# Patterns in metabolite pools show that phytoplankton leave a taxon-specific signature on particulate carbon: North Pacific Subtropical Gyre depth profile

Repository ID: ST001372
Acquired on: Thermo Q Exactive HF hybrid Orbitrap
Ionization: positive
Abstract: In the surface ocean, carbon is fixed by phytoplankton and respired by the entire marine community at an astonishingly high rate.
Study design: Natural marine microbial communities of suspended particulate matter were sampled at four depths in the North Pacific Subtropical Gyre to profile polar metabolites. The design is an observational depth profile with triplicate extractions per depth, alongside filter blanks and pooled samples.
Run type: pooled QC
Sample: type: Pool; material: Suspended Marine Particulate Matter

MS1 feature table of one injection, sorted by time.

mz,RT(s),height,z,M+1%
123.046,652,4.6e4,-,-
111.021,654,2.3e5,-,-
256.264,654,4.0e4,-,-
126.055,655,2.5e5,-,-
130.087,655,2.1e5,-,-
110.061,655,2.0e5,-,-
96.045,655,1.8e5,-,-
113.060,655,1.7e5,-,-
195.123,655,1.4e5,-,-
145.050,655,1.3e5,-,-
123.056,655,1.3e5,-,-
116.071,655,1.0e5,-,-
98.061,655,9.0e4,-,-
128.071,655,8.1e4,-,-
112.076,655,7.6e4,-,-
102.056,655,7.5e4,-,-
113.024,655,6.6e4,-,-
114.055,655,5.7e4,-,-
113.071,655,4.1e4,-,-
123.046,655,4.4e4,-,-
111.021,656,2.4e5,-,-
219.175,656,5.9e4,-,-
91.055,656,3.3e5,1,7
358.202,656,2.3e5,1,21
335.126,656,2.1e5,1,19
319.152,656,1.8e5,1,19
482.406,656,8.0e4,1,30
188.564,656,7.8e4,-,-
94.546,656,5.1e4,-,-
216.095,656,4.5e4,-,-
190.050,656,1.4e5,1,10
205.086,656,1.2e5,-,-
180.073,656,7.5e4,2,14
212.986,656,4.7e4,-,-
194.022,656,4.6e4,-,-
111.021,657,2.5e5,-,-
91.030,657,6.3e4,-,-
421.353,657,4.2e4,1,31
438.380,657,1.8e5,1,21
443.335,657,9.5e4,1,25
